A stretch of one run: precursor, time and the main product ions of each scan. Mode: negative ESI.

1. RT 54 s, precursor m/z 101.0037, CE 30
very strong [>50%]: 101.0037
medium [5-20%]: 53.8721 59.4370

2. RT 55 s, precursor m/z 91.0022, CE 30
very strong [>50%]: 71.8610 72.9916

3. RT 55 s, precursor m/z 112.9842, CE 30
very strong [>50%]: 68.9943
weak [<5%]: 112.9848

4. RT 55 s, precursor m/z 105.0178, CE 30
very strong [>50%]: 72.9917 105.0179
medium [5-20%]: 59.0125 75.0077

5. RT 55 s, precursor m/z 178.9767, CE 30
very strong [>50%]: 134.9863
strong [20-50%]: 90.9969 178.9768
medium [5-20%]: 58.9931 150.9524
weak [<5%]: 102.9997 134.0260

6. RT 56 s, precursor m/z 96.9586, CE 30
very strong [>50%]: 96.9584
strong [20-50%]: 78.9574
weak [<5%]: 72.3027 79.9555

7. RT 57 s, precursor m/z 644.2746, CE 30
very strong [>50%]: 261.1318
strong [20-50%]: 219.1095
medium [5-20%]: 244.1052 262.1352

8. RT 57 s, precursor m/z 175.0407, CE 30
very strong [>50%]: 146.9593
medium [5-20%]: 101.0034 118.9646 146.0258 175.0413
weak [<5%]: 100.0076

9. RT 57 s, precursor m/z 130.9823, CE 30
very strong [>50%]: 71.3758 102.9878
strong [20-50%]: 64.6438 111.1485 119.9243

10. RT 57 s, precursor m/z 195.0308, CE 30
very strong [>50%]: 61.0087 89.0036 116.9993 130.9910 148.9823 193.0153
strong [20-50%]: 61.9871 75.0074 92.9275 146.0259 160.8403 166.9426 190.9990 195.0301
medium [5-20%]: 85.9586 149.9825

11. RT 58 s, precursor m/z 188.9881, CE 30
very strong [>50%]: 142.9829
strong [20-50%]: 114.9874
medium [5-20%]: 143.9836
weak [<5%]: 101.0036

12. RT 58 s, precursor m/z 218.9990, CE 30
very strong [>50%]: 172.9926
strong [20-50%]: 142.9830
medium [5-20%]: 114.9874 170.9772 173.9938
weak [<5%]: 143.9838 191.0040

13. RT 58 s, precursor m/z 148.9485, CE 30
very strong [>50%]: 120.9536
strong [20-50%]: 104.9587
medium [5-20%]: 58.2325 69.2302 98.9565 132.2629

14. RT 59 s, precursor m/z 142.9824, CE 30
very strong [>50%]: 114.9874
strong [20-50%]: 142.9829
medium [5-20%]: 86.0282 115.9880

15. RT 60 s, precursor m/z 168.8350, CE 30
very strong [>50%]: 168.8347
weak [<5%]: 68.9883 75.9340 140.9248

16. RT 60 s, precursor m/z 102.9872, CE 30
very strong [>50%]: 73.5861 74.9920
strong [20-50%]: 56.8633 72.5911 78.1891 89.1166

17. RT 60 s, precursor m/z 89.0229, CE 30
very strong [>50%]: 89.0232
strong [20-50%]: 70.0554
medium [5-20%]: 60.9915 75.2879 80.4516

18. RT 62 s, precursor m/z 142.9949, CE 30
very strong [>50%]: 75.0074
medium [5-20%]: 70.8180 114.9874
weak [<5%]: 53.1346 71.7208 112.3440 115.6900 120.3953

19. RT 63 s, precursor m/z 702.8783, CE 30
very strong [>50%]: 158.9778 226.9658
medium [5-20%]: 112.9836 159.9785 227.9680 294.9529
weak [<5%]: 142.9959

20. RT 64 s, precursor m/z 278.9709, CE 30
very strong [>50%]: 75.0074 142.9959
medium [5-20%]: 112.9848

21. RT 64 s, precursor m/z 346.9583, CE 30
very strong [>50%]: 142.9942
strong [20-50%]: 75.0075
medium [5-20%]: 112.9837

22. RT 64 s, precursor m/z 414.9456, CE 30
very strong [>50%]: 142.9943
strong [20-50%]: 75.0074 112.9837

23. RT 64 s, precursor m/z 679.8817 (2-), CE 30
very strong [>50%]: 112.9846 158.9778 226.9656 248.9586
strong [20-50%]: 180.9712 294.9530 316.9493
medium [5-20%]: 130.9822 142.9962 159.9788 160.9758 173.0056 227.9684 228.9638 272.9584 362.9391 384.9351
weak [<5%]: 114.9874 278.9709 452.9222

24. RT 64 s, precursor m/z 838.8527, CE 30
very strong [>50%]: 226.9655
strong [20-50%]: 112.9846 158.9778 294.9528
medium [5-20%]: 142.9959 180.9714 227.9680 248.9593 362.9451
weak [<5%]: 295.9551

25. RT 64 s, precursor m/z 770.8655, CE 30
very strong [>50%]: 158.9779 226.9658
strong [20-50%]: 112.9837 294.9535
medium [5-20%]: 142.9957 227.9681
weak [<5%]: 159.9789 180.9714 248.9587

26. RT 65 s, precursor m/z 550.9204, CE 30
very strong [>50%]: 142.9942
strong [20-50%]: 112.9837
medium [5-20%]: 75.0074 210.9871
weak [<5%]: 180.9709 278.9620 514.8344

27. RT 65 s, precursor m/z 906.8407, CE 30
very strong [>50%]: 112.9848 226.9656
strong [20-50%]: 69.9260 158.9779
medium [5-20%]: 180.9714 248.9587 294.9532 344.8968 362.9385 412.8825 414.8871 480.8770 526.8611
weak [<5%]: 79.0686 135.9404

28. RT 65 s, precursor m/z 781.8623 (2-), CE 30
very strong [>50%]: 112.9844
strong [20-50%]: 526.8267 548.8621 950.6399 1018.6380 1040.6364
medium [5-20%]: 158.9760 180.9716 238.9335 248.9585 306.9184 412.8809 442.8976 458.8397 480.8681 486.8356 510.8772 544.7775 594.8080 616.8404 770.7428 838.7209 876.7134 882.6760 972.6444 990.6483 1086.6190 1108.6090

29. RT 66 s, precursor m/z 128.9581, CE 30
very strong [>50%]: 52.9280 57.5263 60.9527 71.8639 76.6291 121.4345 122.6017
strong [20-50%]: 70.6887

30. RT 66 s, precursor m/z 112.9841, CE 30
very strong [>50%]: 69.7235
strong [20-50%]: 104.1545

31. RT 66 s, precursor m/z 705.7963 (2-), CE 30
very strong [>50%]: 456.7488 524.7342 544.7772 566.7115
strong [20-50%]: 102.9548 198.9158 398.7947 460.7967 466.7823 518.7543 526.7574 540.7263 542.7282 576.7119 584.7232 600.6850 602.7292 624.6724 1054.4960 1094.5149 1116.4728 1134.4862 1138.4473
medium [5-20%]: 104.9526 154.9274 598.6934 646.6960 1120.4464

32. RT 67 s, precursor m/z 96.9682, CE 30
very strong [>50%]: 78.9574
medium [5-20%]: 96.9683

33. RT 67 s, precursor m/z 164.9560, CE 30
very strong [>50%]: 96.9683
medium [5-20%]: 78.9574

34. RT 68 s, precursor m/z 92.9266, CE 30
very strong [>50%]: 92.9267
weak [<5%]: 52.0543 69.9083

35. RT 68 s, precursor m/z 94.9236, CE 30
very strong [>50%]: 94.9236
weak [<5%]: 58.9772 72.1304 75.0247

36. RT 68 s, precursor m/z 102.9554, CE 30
very strong [>50%]: 67.6937 74.9606 76.9873
strong [20-50%]: 95.1459

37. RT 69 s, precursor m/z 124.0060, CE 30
very strong [>50%]: 79.9557 124.0056
medium [5-20%]: 61.8097 72.3126 82.3596 94.3899 118.9414

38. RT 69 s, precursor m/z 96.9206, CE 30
very strong [>50%]: 78.9574

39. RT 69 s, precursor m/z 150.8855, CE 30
very strong [>50%]: 92.9267

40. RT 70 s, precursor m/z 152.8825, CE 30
very strong [>50%]: 94.9236
strong [20-50%]: 92.9267

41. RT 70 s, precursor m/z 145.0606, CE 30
very strong [>50%]: 102.0544
strong [20-50%]: 52.9685 127.0494 128.0344 145.0599

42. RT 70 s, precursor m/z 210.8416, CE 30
very strong [>50%]: 92.9267 94.9236
weak [<5%]: 152.8828

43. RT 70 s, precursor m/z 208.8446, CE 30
very strong [>50%]: 92.9267

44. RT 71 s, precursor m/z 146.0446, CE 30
very strong [>50%]: 69.9251 102.0544 128.0343
strong [20-50%]: 146.0443

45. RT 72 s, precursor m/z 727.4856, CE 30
very strong [>50%]: 92.9266 94.9235
medium [5-20%]: 96.9212 150.8851 152.8823 208.8443 210.8423 266.8057 268.8008 270.7978 374.7690 432.7224 434.7181 490.6877 492.6805 516.7096
weak [<5%]: 154.8799 212.8397 376.7587 436.7213 456.7497 494.6801 514.7101 550.6350 552.6381

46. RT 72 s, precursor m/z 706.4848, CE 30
very strong [>50%]: 92.9266 94.9235
strong [20-50%]: 268.8012
medium [5-20%]: 96.9202 150.8853 152.8826 208.8452 210.8415 266.8064 270.7981 272.7954 432.7237 434.7210 436.7201 492.6786 494.6727 516.7096
weak [<5%]: 212.8397 326.7627 376.7657 458.7469 490.6763

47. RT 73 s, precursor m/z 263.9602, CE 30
very strong [>50%]: 94.9235
strong [20-50%]: 145.0599 168.0260
medium [5-20%]: 92.9269 96.9203 146.0440 225.9861 227.9841
weak [<5%]: 203.0203 205.0167 206.9676

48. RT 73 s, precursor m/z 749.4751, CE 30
very strong [>50%]: 92.9267 94.9236
medium [5-20%]: 96.9203 150.8855 152.8829 208.8443 266.8059 268.8014 270.7978 516.7096
weak [<5%]: 210.8423 514.7101

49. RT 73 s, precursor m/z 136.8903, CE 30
very strong [>50%]: 136.8910
strong [20-50%]: 78.9575

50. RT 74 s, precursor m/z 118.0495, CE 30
very strong [>50%]: 72.0074 74.0233
strong [20-50%]: 118.0495
medium [5-20%]: 71.0123

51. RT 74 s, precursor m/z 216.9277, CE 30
very strong [>50%]: 96.9683
strong [20-50%]: 78.9574
medium [5-20%]: 198.9158

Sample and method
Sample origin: Homo sapiens
Instrument: Agilent 6545 QTOF
Study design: Metabolomic profiling of triple-negative breast cancer MDA-MB-231 cells with or without knockdown of the histone demethylase KDM2B. Control (empty vector) and shKDM2B cells were compared, with four biological replicates each, in positive and negative ionization modes.
Material: breast cancer cells
Genotype: control (empty vector)
Strain: MDA-MB-231
Extract: 80% methanol
Run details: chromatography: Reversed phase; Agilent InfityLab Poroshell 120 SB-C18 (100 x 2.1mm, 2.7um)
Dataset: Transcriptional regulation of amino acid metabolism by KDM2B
